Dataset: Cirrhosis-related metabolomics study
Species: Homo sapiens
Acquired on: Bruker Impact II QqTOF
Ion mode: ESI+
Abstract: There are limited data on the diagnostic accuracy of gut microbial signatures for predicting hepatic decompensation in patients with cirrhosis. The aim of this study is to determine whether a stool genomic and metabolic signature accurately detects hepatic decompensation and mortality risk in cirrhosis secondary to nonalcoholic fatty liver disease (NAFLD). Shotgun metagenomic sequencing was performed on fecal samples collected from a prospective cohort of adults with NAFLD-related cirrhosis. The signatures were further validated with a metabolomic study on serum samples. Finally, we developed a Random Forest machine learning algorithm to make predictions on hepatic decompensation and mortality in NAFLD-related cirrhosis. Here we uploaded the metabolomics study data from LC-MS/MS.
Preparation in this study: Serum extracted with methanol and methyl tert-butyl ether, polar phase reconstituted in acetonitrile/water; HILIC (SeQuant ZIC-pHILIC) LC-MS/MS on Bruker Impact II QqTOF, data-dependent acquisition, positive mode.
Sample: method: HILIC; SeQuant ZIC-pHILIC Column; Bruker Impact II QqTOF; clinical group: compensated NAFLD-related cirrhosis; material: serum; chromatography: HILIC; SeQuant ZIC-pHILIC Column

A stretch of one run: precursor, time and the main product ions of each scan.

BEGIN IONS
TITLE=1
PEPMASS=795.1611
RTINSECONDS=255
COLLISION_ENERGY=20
584.270 17
583.263 46
333.151 18
249.177 15
205.148 21
191.132 31
177.118 17
159.143 13
147.105 31
133.090 74
117.095 18
115.116 16
103.079 49
101.100 16
101.062 18
89.063 100
87.083 26
87.047 21
END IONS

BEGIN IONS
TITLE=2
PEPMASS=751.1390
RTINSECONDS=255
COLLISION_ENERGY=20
301.122 19
235.159 16
205.150 12
191.132 26
177.118 42
161.122 14
159.141 17
147.106 35
145.127 15
133.090 79
117.095 14
115.115 14
103.079 52
101.099 18
101.063 20
89.063 100
87.083 18
END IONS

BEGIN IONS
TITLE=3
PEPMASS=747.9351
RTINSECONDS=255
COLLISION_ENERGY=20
301.123 22
205.150 14
191.134 26
177.117 25
161.123 12
159.143 12
147.106 35
145.126 13
133.090 71
131.111 14
129.095 14
115.114 12
103.079 39
101.100 15
101.063 14
89.063 100
87.084 20
85.068 13
END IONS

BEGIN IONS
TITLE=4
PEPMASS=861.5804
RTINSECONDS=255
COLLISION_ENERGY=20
861.582 55
451.331 32
450.328 93
433.317 32
432.318 100
415.310 38
414.305 97
205.148 36
191.133 40
177.118 43
159.142 29
147.107 36
133.089 86
131.110 41
103.079 74
89.063 99
87.084 34
END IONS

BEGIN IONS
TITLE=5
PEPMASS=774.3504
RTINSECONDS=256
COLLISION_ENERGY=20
774.350 52
772.544 34
772.152 30
771.945 36
771.742 45
771.547 46
771.348 23
191.133 42
177.117 33
147.106 47
133.089 100
131.110 26
129.095 26
103.079 67
101.100 29
101.063 28
89.063 90
87.083 32
END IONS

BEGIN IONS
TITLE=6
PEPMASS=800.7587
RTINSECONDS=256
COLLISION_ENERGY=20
205.147 20
191.133 27
177.118 30
159.142 16
147.107 47
145.127 16
133.090 85
129.095 14
117.095 14
103.079 51
101.100 18
101.064 26
89.063 100
87.084 34
87.047 17
73.032 15
END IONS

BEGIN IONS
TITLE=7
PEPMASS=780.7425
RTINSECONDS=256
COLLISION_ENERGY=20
333.151 35
235.157 19
191.132 27
184.077 38
177.116 35
161.122 14
159.142 21
147.105 37
145.126 14
133.090 82
117.095 14
103.079 43
101.100 37
101.063 25
89.063 100
87.083 20
87.048 19
85.067 14
END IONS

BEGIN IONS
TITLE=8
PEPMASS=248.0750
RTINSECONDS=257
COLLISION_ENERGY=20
232.034 18
152.075 37
135.068 7
134.064 100
110.064 14
END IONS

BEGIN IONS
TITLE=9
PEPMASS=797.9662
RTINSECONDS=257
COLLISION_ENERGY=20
795.569 15
584.267 17
583.265 36
205.149 14
191.132 33
177.117 18
147.105 38
145.127 16
133.090 56
117.094 13
115.114 19
103.079 54
101.099 18
101.064 18
89.063 100
87.084 16
87.047 13
73.068 20
END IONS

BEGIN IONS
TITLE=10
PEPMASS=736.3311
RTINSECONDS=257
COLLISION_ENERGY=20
301.124 24
205.148 16
191.131 22
177.114 29
159.143 24
147.106 38
145.126 14
133.091 78
131.111 13
117.095 23
103.079 60
101.100 17
101.063 13
89.063 100
87.083 15
87.046 15
85.068 18
73.067 17
END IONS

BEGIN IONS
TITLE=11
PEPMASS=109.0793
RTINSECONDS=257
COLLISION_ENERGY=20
109.080 100
END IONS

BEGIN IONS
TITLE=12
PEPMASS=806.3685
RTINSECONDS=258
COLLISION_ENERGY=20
205.148 19
191.132 32
184.077 36
177.117 36
147.105 62
145.126 19
133.090 90
131.110 20
129.094 22
117.096 19
115.115 24
103.079 58
101.099 20
101.063 28
89.063 100
87.083 30
87.047 21
85.067 18
END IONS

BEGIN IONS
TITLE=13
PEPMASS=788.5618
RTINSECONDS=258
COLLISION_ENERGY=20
786.607 21
786.167 16
333.151 40
191.132 30
184.077 24
177.116 31
161.123 18
159.144 28
147.106 42
145.127 31
133.090 57
131.110 19
115.116 17
103.079 52
101.100 25
101.063 27
89.063 100
87.047 25
END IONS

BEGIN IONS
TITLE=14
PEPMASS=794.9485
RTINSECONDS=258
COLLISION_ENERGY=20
792.547 14
584.269 15
583.257 23
333.149 18
205.150 18
191.133 24
177.117 45
159.143 17
147.106 34
145.126 14
133.090 64
131.111 14
115.116 19
103.079 52
101.099 18
101.063 16
89.063 100
87.084 20
END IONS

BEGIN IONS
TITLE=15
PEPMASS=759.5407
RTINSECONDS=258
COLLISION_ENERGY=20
301.123 28
205.148 16
191.133 25
184.078 67
177.117 25
161.121 21
159.141 15
147.105 39
145.126 15
133.090 74
129.094 21
117.095 16
103.079 51
101.099 21
101.064 18
89.062 100
87.083 21
87.048 20
END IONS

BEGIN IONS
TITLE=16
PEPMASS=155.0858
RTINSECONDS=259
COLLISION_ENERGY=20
128.075 75
110.082 6
109.080 100
100.079 31
82.068 28
70.068 17
67.032 10
END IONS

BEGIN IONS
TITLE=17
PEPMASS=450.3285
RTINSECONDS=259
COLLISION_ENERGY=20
450.330 8
433.322 9
432.318 29
419.263 6
417.246 13
416.316 6
415.312 28
414.308 100
339.297 8
339.275 13
338.282 6
337.281 29
321.264 8
263.241 8
158.085 5
155.015 14
98.988 6
76.042 10
END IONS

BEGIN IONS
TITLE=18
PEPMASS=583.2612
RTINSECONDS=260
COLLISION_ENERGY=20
583.262 100
581.247 18
538.268 3
537.260 2
523.237 2
414.306 2
341.310 2
297.129 10
296.118 2
295.114 11
155.014 3
133.056 8
END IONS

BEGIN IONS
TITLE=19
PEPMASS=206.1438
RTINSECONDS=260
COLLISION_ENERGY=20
189.117 33
171.106 100
125.101 93
97.105 36
83.090 31
76.079 49
END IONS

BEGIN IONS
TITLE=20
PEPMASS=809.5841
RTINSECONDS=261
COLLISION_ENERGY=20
809.577 24
807.575 23
806.571 19
583.262 37
191.134 33
184.078 60
177.116 18
159.142 19
147.106 41
133.090 81
131.110 18
129.094 21
115.116 20
103.079 56
101.100 21
89.063 100
87.084 26
87.048 19
END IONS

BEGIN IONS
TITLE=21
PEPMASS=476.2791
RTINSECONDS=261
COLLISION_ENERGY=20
459.261 33
441.250 31
363.296 28
362.282 13
361.281 83
288.244 24
287.242 100
269.232 45
231.048 19
203.184 30
189.167 13
173.026 50
155.014 24
151.091 22
134.064 65
133.106 15
119.090 18
98.987 64
END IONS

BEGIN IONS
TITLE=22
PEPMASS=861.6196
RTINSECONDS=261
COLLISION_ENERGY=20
861.608 32
451.333 26
450.329 83
433.324 24
432.320 75
415.311 31
414.308 100
393.245 26
159.142 18
147.106 28
145.127 21
133.089 58
131.109 19
129.095 21
115.115 22
103.079 41
89.063 78
87.083 20
END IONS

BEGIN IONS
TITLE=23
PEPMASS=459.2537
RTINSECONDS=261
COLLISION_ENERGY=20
427.276 42
287.244 33
257.181 32
211.112 44
151.091 25
134.065 100
END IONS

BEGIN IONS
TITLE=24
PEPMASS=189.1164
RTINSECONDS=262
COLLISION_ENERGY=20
125.102 100
END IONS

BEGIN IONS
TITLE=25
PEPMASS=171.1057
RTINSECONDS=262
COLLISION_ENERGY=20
97.104 60
83.089 100
END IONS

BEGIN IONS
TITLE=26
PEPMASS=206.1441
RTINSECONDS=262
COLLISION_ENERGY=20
206.145 23
189.118 64
171.106 79
125.101 100
97.105 65
83.089 38
76.079 57
END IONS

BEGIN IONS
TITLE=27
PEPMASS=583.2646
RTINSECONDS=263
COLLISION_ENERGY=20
583.263 100
581.246 13
537.261 2
523.241 2
414.307 2
341.313 3
298.132 2
297.130 9
296.116 2
295.114 8
253.104 1
155.015 3
133.057 4
END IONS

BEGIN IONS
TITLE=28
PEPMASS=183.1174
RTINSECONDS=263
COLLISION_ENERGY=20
181.078 27
164.021 12
141.106 16
126.095 15
125.082 10
124.080 100
124.055 20
123.096 14
100.079 70
98.064 15
96.048 42
72.048 12
END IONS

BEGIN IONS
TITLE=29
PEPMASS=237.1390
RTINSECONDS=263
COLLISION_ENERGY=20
134.101 100
107.089 29
103.042 37
88.043 26
END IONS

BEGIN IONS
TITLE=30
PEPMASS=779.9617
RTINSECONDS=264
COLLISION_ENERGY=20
777.556 18
333.150 23
205.148 18
191.132 38
184.078 86
177.118 16
147.106 47
145.127 19
133.091 64
129.095 20
117.095 15
115.117 16
103.079 80
101.100 20
101.063 27
89.063 100
87.084 25
87.047 24
END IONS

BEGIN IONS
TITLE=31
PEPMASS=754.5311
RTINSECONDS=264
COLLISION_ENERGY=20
524.382 13
301.125 11
191.132 25
184.078 37
177.117 29
159.143 15
147.106 43
145.127 16
143.111 13
133.090 66
117.094 17
103.078 48
101.100 21
101.063 15
89.063 100
87.083 14
87.047 21
73.068 12
END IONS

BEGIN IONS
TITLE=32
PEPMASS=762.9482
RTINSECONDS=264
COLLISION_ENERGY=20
760.591 61
333.151 16
205.147 18
191.132 30
184.078 53
177.117 26
147.107 34
145.126 14
133.090 80
131.110 15
117.095 18
115.115 21
103.079 60
101.101 16
101.063 24
89.063 100
87.083 22
87.047 20
END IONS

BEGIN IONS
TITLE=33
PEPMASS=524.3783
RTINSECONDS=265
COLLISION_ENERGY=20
524.379 68
522.363 22
185.082 6
184.078 100
104.111 31
END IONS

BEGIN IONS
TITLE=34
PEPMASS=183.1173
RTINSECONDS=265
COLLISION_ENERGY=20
183.117 5
181.077 9
141.106 11
126.095 6
125.083 9
124.080 100
124.054 10
123.095 8
101.081 5
100.079 68
98.064 8
96.048 45
86.063 5
72.047 8
68.052 7
END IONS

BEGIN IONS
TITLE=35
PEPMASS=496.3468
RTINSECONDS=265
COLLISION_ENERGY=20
496.348 69
185.081 5
184.078 100
104.111 17
END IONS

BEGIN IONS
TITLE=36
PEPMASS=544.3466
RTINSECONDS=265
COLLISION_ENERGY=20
544.347 100
185.082 4
184.078 89
104.110 44
END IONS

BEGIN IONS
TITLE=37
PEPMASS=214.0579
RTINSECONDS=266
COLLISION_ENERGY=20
154.036 100
110.063 69
END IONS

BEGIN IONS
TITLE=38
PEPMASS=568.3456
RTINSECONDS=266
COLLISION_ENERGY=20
568.348 100
550.337 5
185.080 4
184.078 81
104.110 56
END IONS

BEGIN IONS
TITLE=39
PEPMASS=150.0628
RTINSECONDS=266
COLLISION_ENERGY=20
110.064 6
90.041 5
86.063 100
END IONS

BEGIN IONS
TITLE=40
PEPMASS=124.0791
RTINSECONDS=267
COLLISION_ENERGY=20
122.100 100
END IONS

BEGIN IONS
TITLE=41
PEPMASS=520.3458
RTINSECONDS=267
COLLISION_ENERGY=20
520.348 7
184.078 100
104.110 41
END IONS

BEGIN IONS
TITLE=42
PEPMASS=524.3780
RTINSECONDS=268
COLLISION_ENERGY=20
524.379 50
522.364 23
185.081 5
184.078 100
104.110 36
END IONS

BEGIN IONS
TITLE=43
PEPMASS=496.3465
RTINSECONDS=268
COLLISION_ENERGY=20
496.347 65
185.081 5
184.078 100
104.111 26
END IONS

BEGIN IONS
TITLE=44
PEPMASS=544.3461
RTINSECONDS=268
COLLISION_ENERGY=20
544.348 100
526.337 4
185.082 4
184.078 79
104.110 49
END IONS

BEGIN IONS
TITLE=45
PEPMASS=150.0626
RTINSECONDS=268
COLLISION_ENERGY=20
136.043 5
90.041 5
86.063 100
END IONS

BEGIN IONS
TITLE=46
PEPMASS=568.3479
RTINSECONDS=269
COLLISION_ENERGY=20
568.348 100
550.336 4
185.081 4
184.078 63
105.113 3
104.111 48
86.099 4
END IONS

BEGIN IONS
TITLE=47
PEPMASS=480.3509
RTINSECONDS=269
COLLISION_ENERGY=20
480.352 100
478.316 2
363.293 3
240.105 6
184.078 12
181.031 6
125.004 3
104.110 38
86.099 6
END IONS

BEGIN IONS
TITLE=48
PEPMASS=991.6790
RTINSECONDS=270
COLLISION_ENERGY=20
991.682 100
989.672 3
545.355 1
544.349 3
524.379 1
497.352 4
496.349 14
184.078 2
END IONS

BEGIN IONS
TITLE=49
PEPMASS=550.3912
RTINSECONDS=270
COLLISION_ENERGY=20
550.395 100
548.378 89
547.362 13
496.345 13
185.079 6
184.079 96
105.113 10
104.111 68
END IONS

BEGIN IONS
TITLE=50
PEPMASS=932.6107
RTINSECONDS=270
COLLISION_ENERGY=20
525.383 14
524.380 55
523.368 9
522.364 28
520.349 5
497.352 26
496.347 100
END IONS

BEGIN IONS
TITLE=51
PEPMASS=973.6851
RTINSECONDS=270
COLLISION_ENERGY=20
568.346 8
544.352 12
526.386 9
525.383 34
524.379 100
523.369 16
522.364 61
520.350 11
497.353 7
496.349 32
END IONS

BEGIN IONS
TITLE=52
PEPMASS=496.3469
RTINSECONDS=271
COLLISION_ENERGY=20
496.348 59
185.082 5
184.078 100
104.110 33
END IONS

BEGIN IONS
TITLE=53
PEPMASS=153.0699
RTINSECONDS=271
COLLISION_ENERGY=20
136.043 100
128.075 41
110.064 20
109.079 54
108.047 25
100.078 23
92.053 52
87.068 12
86.062 36
82.068 20
80.053 16
70.068 18
END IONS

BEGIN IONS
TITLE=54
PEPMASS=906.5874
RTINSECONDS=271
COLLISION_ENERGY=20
627.545 4
497.351 25
496.347 100
END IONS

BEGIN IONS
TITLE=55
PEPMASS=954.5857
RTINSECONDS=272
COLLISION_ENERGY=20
544.346 9
525.382 6
524.378 32
523.369 9
522.363 38
520.348 8
498.353 6
497.350 25
496.348 100
END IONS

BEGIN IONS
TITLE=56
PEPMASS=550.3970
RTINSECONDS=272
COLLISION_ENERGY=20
550.396 100
548.377 100
547.371 11
496.346 22
185.081 9
184.078 90
104.111 77
END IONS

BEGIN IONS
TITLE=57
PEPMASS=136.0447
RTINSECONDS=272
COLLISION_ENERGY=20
134.065 100
END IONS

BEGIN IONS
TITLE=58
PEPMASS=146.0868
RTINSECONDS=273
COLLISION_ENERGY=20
146.085 43
86.063 38
84.084 100
END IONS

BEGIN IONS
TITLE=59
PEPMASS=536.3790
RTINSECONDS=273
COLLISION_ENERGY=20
536.381 86
534.403 32
184.078 100
104.110 93
END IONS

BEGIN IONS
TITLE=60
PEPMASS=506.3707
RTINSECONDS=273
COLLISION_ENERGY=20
506.367 37
492.350 4
184.079 61
105.113 5
104.111 100
86.099 7
END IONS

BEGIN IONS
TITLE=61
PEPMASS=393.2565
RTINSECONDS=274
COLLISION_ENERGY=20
155.015 100
END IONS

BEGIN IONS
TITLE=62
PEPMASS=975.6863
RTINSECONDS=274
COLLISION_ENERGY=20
975.691 63
544.345 43
525.380 32
524.380 90
523.367 23
522.363 68
520.345 28
497.346 25
496.345 100
END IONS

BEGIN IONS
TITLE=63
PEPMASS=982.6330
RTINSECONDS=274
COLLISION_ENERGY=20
546.366 6
545.354 7
544.348 14
526.387 7
525.381 36
524.378 100
523.370 12
522.364 58
520.346 5
497.350 12
496.350 20
END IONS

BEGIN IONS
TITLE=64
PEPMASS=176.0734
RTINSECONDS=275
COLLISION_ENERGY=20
130.070 100
END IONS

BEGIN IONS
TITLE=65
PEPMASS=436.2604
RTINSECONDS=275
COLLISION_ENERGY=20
419.260 29
339.295 41
337.281 41
263.245 20
235.104 100
207.097 96
155.015 43
END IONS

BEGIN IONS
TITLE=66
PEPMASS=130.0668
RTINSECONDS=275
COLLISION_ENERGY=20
130.069 100
86.100 32
END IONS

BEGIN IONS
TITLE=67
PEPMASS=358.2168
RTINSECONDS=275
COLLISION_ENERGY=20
341.188 100
103.043 88
89.063 51
END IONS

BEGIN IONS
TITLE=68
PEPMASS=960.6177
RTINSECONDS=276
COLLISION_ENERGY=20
526.383 7
525.382 31
524.378 100
523.366 19
522.361 40
497.351 6
496.345 14
END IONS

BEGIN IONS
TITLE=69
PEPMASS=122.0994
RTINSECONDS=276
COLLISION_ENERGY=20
122.100 100
END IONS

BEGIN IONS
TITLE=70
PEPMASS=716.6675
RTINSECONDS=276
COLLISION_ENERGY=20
235.159 17
191.134 23
177.117 23
161.121 16
147.105 30
133.091 52
131.112 15
103.079 33
89.063 100
73.032 15
END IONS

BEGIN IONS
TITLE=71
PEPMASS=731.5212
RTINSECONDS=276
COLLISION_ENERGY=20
546.362 21
191.133 23
184.078 17
177.117 27
147.107 42
133.090 95
129.092 19
103.080 48
89.063 100
87.048 26
END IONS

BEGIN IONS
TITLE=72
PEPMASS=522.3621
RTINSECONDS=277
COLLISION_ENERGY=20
522.363 33
520.348 6
185.082 4
184.078 100
104.110 57
END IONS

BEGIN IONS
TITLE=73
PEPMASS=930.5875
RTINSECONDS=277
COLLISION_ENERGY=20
524.380 20
522.363 18
520.349 4
497.352 24
496.348 100
END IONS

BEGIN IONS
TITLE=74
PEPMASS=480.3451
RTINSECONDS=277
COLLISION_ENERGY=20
480.352 100
363.294 5
240.103 6
184.079 22
181.030 3
125.004 3
104.111 42
86.099 6
END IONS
